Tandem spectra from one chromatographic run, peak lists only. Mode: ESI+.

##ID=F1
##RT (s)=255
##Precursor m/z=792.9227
m/z          intensité
462.266      100
538.282      35
480.277      34
463.269      26
498.290      20
337.253      16
520.274      13
481.275      10
539.287      9
464.265      9
500.206      8
560.267      7
499.290      7
520.241      6
554.236      5
338.250      5
516.301      5
482.282      4

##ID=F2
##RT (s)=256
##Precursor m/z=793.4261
m/z          intensité
462.266      100
538.280      47
480.279      32
463.270      30
498.286      17
337.251      17
539.283      16
520.266      12
500.217      12
481.276      11
464.271      10
184.075      10
499.287      8
502.264      7
516.298      6
560.255      6
338.256      6
554.248      6
518.219      5
413.262      4
482.274      4
126.020      4
540.278      4

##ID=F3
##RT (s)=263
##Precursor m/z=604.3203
m/z          intensité
184.073      100
545.253      25
104.105      21
421.247      16
547.270      16
375.104      10
337.243      9
423.266      8
185.071      8
216.176      7
193.112      7
545.172      7
175.152      7
465.281      6
546.255      6
548.266      6
146.974      6
464.291      6
339.275      6
554.251      5
445.129      5
445.166      5
423.229      5
161.101      5
543.217      5
229.141      5
201.156      4
133.095      4

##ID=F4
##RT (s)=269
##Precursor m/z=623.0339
m/z          intensité
540.007      100
623.032      93
477.989      41
558.016      31
393.968      21
475.994      20
455.988      17
184.074      16
541.005      11
413.977      11
415.970      10
457.981      8
351.962      8
331.952      7
290.925      6
559.019      5
311.948      5
353.232      5
289.943      5
561.272      5
373.963      5
104.106      4
329.955      4
478.988      4
269.939      4

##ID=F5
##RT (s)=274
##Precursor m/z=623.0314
m/z          intensité
623.031      100
540.006      93
477.989      35
558.015      30
393.969      20
475.992      20
455.986      19
413.978      13
415.972      12
541.009      11
331.954      10
289.942      7
351.958      6
457.983      6
478.984      5
353.954      4
291.938      4
333.951      4
287.947      4
395.965      4

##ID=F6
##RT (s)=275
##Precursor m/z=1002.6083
m/z          intensité
464.281      100
465.284      33
482.292      15
466.282      9
483.295      5

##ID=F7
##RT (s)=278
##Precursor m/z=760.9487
m/z          intensité
464.282      100
522.286      64
465.284      32
504.276      26
486.265      24
523.287      19
482.287      14
466.285      12
483.299      7
505.273      7
184.070      7
462.261      6
482.244      6
487.272      6
524.290      5
500.303      5
339.269      4

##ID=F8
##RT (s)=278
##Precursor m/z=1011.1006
m/z          intensité
464.280      100
522.283      80
482.295      38
465.285      27
523.289      20
483.296      18
500.297      16
498.288      15
462.264      15
510.316      12
480.280      11
504.279      9
516.299      8
524.281      8
511.319      8
999.605      7
492.310      7
466.285      6
1000.613     5
501.300      5
486.269      4

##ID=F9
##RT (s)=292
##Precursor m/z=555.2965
m/z          intensité
475.338      100
184.071      80
457.329      58
476.341      31
439.317      22
458.326      20
104.108      12
185.077      9
440.325      9
499.240      5
125.000      5
459.341      4

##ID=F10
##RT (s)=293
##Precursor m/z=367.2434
m/z          intensité
367.241      100
184.073      12
195.092      5
175.136      4
311.244      4
249.128      4
95.059       4
291.124      4
177.081      4
222.142      3
365.235      3
229.188      3
315.182      3
245.098      3
235.087      3
185.118      3
171.118      3
194.110      3

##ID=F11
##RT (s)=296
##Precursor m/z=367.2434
m/z          intensité
367.242      100
184.071      12
365.234      8
291.165      6
195.097      5
169.096      5
175.071      4
133.094      3
210.104      3
344.072      3
349.218      3
247.082      3
113.101      3
137.054      3
163.112      3
249.147      3
193.113      3
247.152      3
258.058      3
132.089      3
181.024      3
190.080      3
207.019      3
259.135      3
278.141      3
281.085      3
120.077      2
180.095      2

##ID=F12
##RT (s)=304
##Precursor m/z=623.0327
m/z          intensité
623.035      100
540.007      80
477.987      34
558.016      29
393.967      23
475.995      21
184.073      18
455.983      17
413.978      14
415.974      13
541.004      12
331.954      12
351.956      10
457.979      8
289.942      7
395.964      6
287.946      5
291.937      5
539.906      5
245.935      4
353.958      4
559.018      4
125.989      4
478.982      4
329.960      4
411.976      4
269.934      4
311.946      4

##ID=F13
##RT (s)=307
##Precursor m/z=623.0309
m/z          intensité
540.005      100
623.033      87
477.991      36
558.013      33
475.994      26
393.970      25
455.987      20
415.972      17
413.977      16
331.953      15
184.074      14
541.008      10
457.984      9
289.943      8
395.970      7
351.965      6
373.961      6
353.948      5
349.964      5
292.926      5
269.941      5
204.976      5
333.951      5
559.030      4
287.948      4
248.982      4
329.956      4
309.952      4

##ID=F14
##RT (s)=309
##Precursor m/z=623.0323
m/z          intensité
623.033      100
540.006      94
477.990      39
558.016      32
393.968      27
475.996      23
455.986      21
415.973      15
413.976      15
541.008      14
184.072      14
331.953      14
351.961      9
289.943      8
457.980      7
478.989      7
353.952      6
373.964      5
395.957      5
411.980      5
269.940      5
352.944      5
309.950      5
204.975      4
349.967      4
104.107      4
329.956      4
333.952      4

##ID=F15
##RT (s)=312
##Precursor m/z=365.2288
m/z          intensité
365.228      100
265.139      21
184.075      5
195.098      4
193.123      3
264.132      3
109.097      2
195.069      2
353.200      2
348.110      2
247.082      2
107.084      2
184.045      2
211.065      2
240.094      2
287.184      2
363.216      2
173.112      2
185.074      2
266.149      1
149.090      1
234.076      1
271.213      1
271.063      1
163.141      1
187.110      1
235.096      1
190.966      1

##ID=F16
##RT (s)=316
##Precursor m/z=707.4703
m/z          intensité
184.072      100
365.229      65
367.245      32
366.231      12
381.264      7
185.076      7
368.242      5
351.213      4

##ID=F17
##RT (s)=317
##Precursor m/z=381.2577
m/z          intensité
381.256      100
184.074      27
365.314      22
254.203      14
207.098      10
215.178      10
159.119      8
105.069      8
185.076      7
239.182      7
263.123      7
227.182      7
281.235      6
379.287      6
255.206      6
197.120      6
366.320      6
195.100      6
267.200      5
379.203      5
173.132      5
145.092      5
199.149      5
157.104      5
365.229      5
104.103      5
363.228      5
187.146      5

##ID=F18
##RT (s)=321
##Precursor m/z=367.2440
m/z          intensité
367.244      100
365.228      78
184.072      47
99.045       27
211.089      13
265.139      12
95.077       10
179.103      9
217.195      9
159.121      8
161.135      8
149.131      7
192.137      7
199.146      7
97.093       7
239.180      7
121.095      7
235.134      7
135.119      6
147.078      6
107.046      6
196.125      6
187.027      5
315.147      5
246.211      5
203.022      5
227.173      5
220.106      5

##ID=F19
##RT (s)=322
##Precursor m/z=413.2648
m/z          intensité
119.085      100
184.073      30
135.078      25
107.085      10
301.126      7
117.072      5
108.093      5
411.224      5
411.264      4
189.013      4

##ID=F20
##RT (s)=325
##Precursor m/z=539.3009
m/z          intensité
459.343      100
184.074      39
441.332      28
460.347      25
104.108      9
442.337      9
477.355      5
461.350      4

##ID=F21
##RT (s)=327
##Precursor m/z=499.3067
m/z          intensité
184.071      100
463.292      39
186.077      34
464.287      27
383.326      24
365.318      18
185.076      18
201.160      18
213.166      15
199.145      14
215.177      14
107.087      13
339.258      12
255.212      12
321.256      12
227.177      12
95.084       11
384.339      11
125.001      11
145.103      11
133.102      11
147.119      10
149.129      10
241.196      10
173.140      10
189.166      9
185.134      9
171.119      8

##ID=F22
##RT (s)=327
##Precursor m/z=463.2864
m/z          intensité
184.073      100
365.316      40
213.165      38
463.288      32
159.115      29
109.103      28
147.115      28
145.102      28
383.336      23
215.182      20
173.134      19
199.152      18
161.129      18
201.165      16
255.210      14
301.150      14
143.084      13
369.198      13
214.160      12
189.163      12
121.105      12
241.196      12
366.309      11
95.081       11
133.103      10
97.097       10
107.085      10
256.217      10

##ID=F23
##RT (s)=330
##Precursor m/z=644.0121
m/z          intensité
184.074      100
335.218      25
573.265      13
333.189      11
185.071      11
104.106      9
152.075      9
555.260      9
557.207      8
336.139      8
468.322      7
336.210      7
146.986      7
556.275      7
470.310      7
323.221      7
379.238      7
227.181      7
584.285      6
465.287      6
562.266      6
173.106      6
334.204      6
184.025      5
199.021      5
151.079      5
574.283      5
471.352      5

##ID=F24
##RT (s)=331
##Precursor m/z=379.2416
m/z          intensité
184.073      100
379.242      36
125.001      17
185.073      12
377.251      7
377.189      7
104.102      7
181.018      7
278.158      6
249.108      6
161.135      6
95.079       6
279.160      5
151.077      5
191.079      5
178.074      5
133.107      5
151.111      5
163.063      5
179.053      4

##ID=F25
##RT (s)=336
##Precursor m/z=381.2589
m/z          intensité
381.258      100
184.074      14
209.116      3
351.254      2
379.245      2
165.088      1
379.202      1
121.100      1
145.101      1
193.119      1
133.099      1
119.080      1
184.005      1
241.184      1
213.168      1
125.002      1
281.171      1
365.272      1
224.135      1
343.156      1
187.109      1
180.075      1
148.114      1
97.068       1
185.082      1
281.150      1
162.938      1
283.129      1

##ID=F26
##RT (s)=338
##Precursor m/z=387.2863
m/z          intensité
184.073      100
369.280      63
145.099      27
254.200      27
199.143      27
227.144      27
159.116      26
213.166      26
370.278      25
187.149      19
185.132      19
227.176      18
133.099      17
209.135      17
147.115      16
225.164      16
211.147      15
125.003      15
239.179      15
171.117      14
161.129      13
183.120      13
214.167      11
185.090      11
337.251      11
135.117      11
255.173      11
229.148      11

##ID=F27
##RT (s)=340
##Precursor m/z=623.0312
m/z          intensité
540.008      100
623.032      97
477.989      43
184.073      37
558.019      30
475.998      23
393.967      18
455.983      17
413.970      16
541.008      12
331.958      12
415.967      11
351.957      10
457.977      10
125.991      7
290.926      7
269.936      6
289.943      6
373.965      6
478.988      6
333.950      6
353.952      6
329.958      4
395.971      4
416.958      4
381.259      4

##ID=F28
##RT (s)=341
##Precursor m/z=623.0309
m/z          intensité
540.007      100
623.033      92
184.072      59
477.988      33
558.013      25
393.969      22
475.992      21
455.985      18
413.972      16
331.952      11
415.975      11
541.002      11
457.982      7
351.959      7
557.938      5
185.077      5
289.944      5
287.950      5
477.913      4
416.953      4
333.951      4
290.920      4
559.014      4

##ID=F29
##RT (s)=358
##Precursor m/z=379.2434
m/z          intensité
379.246      100
184.072      29
279.154      25
209.118      9
263.129      7
280.152      7
185.079      6
125.000      5
247.120      5
108.091      4
193.118      4
278.156      4
236.061      4
184.039      4
279.096      4
183.008      3
258.101      3
196.050      3
229.100      3
262.150      3
230.002      3
203.060      2
130.069      2
189.106      2
232.137      2
346.242      2
271.091      2
178.994      2

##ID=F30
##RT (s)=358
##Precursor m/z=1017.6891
m/z          intensité
184.072      100
496.339      56
522.354      37
518.320      24
497.343      16
104.106      13
523.359      11
519.325      9
459.250      8
1017.692     7
185.076      6

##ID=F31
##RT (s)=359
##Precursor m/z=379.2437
m/z          intensité
379.246      100
184.073      86
279.155      22
143.084      11
278.153      10
147.120      10
209.112      9
377.242      6
189.166      6
131.089      6
252.121      6
193.117      6
245.146      6
157.101      5
197.039      5
221.118      5
104.110      5
139.040      5
295.234      5
263.172      5
143.052      5
204.102      5
211.032      5
162.084      5
178.096      5
197.005      5
210.136      5
241.082      5

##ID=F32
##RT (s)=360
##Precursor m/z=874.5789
m/z          intensité
184.071      100
544.338      61
518.317      42
104.106      38
485.259      37
459.246      32
545.335      25
522.355      16
486.272      13
460.254      9
185.076      8
519.320      7
689.470      7
687.482      6
146.978      5
812.490      5
872.551      5
813.459      5
496.344      4
874.572      4
518.240      4

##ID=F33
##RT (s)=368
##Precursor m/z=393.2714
m/z          intensité
184.073      100
290.211      31
149.024      26
308.217      7
124.999      6
291.212      4
185.074      4

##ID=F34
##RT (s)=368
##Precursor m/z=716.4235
m/z          intensité
184.073      100
533.355      21
657.347      12
516.324      9
490.344      8
699.391      7
534.351      7
716.422      7
535.362      7
640.322      6
146.980      6
658.361      5
185.076      5
491.349      5
659.323      5
104.107      5
614.338      4

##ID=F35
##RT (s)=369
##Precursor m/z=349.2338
m/z          intensité
349.230      100
184.077      22
195.098      11
175.112      8
163.019      7
185.075      7
193.091      7
247.081      6
209.964      6
111.065      6
124.995      6
156.107      5

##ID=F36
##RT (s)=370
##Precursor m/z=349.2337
m/z          intensité
349.234      100
184.072      34
203.105      8
202.097      8
199.139      8
244.085      7
240.091      7
235.127      7
257.092      7
195.091      7
249.148      6
330.293      6
125.001      6
135.034      6
188.145      6
184.016      5

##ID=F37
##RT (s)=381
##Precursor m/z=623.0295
m/z          intensité
184.072      100
623.031      55
540.005      46
477.987      17
558.020      13
455.986      11
475.997      10
393.974      8
541.009      7
415.969      7
331.959      6
185.079      6
413.971      6
351.954      4
478.993      4

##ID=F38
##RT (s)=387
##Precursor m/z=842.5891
m/z          intensité
546.349      100
487.277      73
547.353      27
104.106      24
488.283      19
184.073      11
548.355      6

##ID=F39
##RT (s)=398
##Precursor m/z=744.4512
m/z          intensité
184.074      100
561.379      44
685.367      31
562.378      14
686.387      10
563.383      9
687.382      8
544.362      8
518.378      7
727.430      6
668.354      6
146.982      6
559.361      5
642.365      4

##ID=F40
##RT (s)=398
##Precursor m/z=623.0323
m/z          intensité
184.073      100
540.006      95
623.030      88
477.987      37
455.991      27
558.014      25
475.994      23
393.971      22
331.954      18
413.977      16
415.969      13
351.957      12
541.013      10
457.974      7
289.939      6
291.939      6
290.930      6
269.933      5
185.076      5
125.991      5
478.994      5
287.949      5
333.952      5
311.950      5
371.970      4

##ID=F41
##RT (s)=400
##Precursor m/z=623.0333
m/z          intensité
623.032      100
184.074      94
540.009      50
477.991      18
558.019      12
185.080      8
541.002      6
455.992      5
104.105      5
413.974      5
415.973      5
393.975      5
475.996      4
443.258      4

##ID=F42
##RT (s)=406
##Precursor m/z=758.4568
m/z          intensité
575.393      100
184.073      95
699.386      48
576.391      32
700.387      17
577.395      8
701.387      7
647.495      5
185.076      4
146.983      4

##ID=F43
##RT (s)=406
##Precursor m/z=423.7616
m/z          intensité
369.192      100
184.073      90
387.203      83
247.084      48
351.186      42
388.208      29
287.115      23
163.013      22
419.260      22
370.198      20
124.999      18
269.105      17
229.071      17
333.170      16
369.144      15
216.978      11
181.026      11
352.186      10
257.072      10
321.138      9
211.068      9
373.193      8
333.140      8
273.096      8
248.091      8
186.083      7
331.209      7
313.265      7

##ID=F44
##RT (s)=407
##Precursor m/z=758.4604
m/z          intensité
184.073      100
575.391      39
699.389      18
576.393      13
700.391      9
758.457      7
185.077      6

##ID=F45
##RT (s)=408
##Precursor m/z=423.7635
m/z          intensité
184.073      100
369.196      38
247.084      36
387.203      33
163.012      21
351.173      16
388.215      12
419.240      11
185.081      9
229.073      9
287.109      9
145.101      8
181.027      8
420.259      8
370.184      8
269.114      6
331.225      6
104.110      6
98.986       5
261.098      5
259.120      5
369.118      5
370.145      5
173.120      5
385.192      5
352.185      4
124.996      4
146.983      4

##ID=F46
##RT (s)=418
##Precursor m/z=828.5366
m/z          intensité
184.073      100
645.467      73
769.464      52
647.485      48
771.475      34
828.539      30
646.470      28
770.465      23
648.493      14
772.478      12
185.077      7
146.981      5

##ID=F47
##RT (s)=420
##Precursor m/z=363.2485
m/z          intensité
363.247      100
209.109      16
184.073      13
95.088       7
157.094      6
173.129      6
295.171      6
163.013      6
175.147      6
108.040      5
190.961      5

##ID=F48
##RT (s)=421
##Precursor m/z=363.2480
m/z          intensité
363.251      100
209.112      17
184.073      11
333.239      5
210.115      5
159.116      4
245.065      4
211.139      4
211.111      4
163.012      3
145.105      3
196.107      3
125.006      3
171.115      3
175.138      3
133.109      3
147.052      3

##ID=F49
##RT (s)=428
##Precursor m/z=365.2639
m/z          intensité
365.265      100
363.250      19
184.085      5
291.116      4
363.196      4
252.141      3
163.151      3
197.049      3
227.058      3
165.988      3
187.145      3
209.116      3
201.041      3
131.065      3
228.059      3

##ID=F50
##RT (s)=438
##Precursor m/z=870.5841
m/z          intensité
184.073      100
687.513      45
811.510      33
688.520      23
870.583      21
812.515      15
813.503      11
689.514      11
185.076      7
815.506      4

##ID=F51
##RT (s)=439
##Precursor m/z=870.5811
m/z          intensité
184.072      100
687.513      51
811.510      38
688.520      24
870.583      21
812.507      13
689.500      10
813.500      10
185.075      7
691.508      5
685.484      5
690.517      4
809.473      4

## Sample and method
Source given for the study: animalia
Mass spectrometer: maXis
Preparation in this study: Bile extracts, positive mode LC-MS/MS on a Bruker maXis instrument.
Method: positive mode LC-MS/MS, maXis
Material: bile
Data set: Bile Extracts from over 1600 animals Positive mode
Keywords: Bile Acids, Animals, Bile Salts
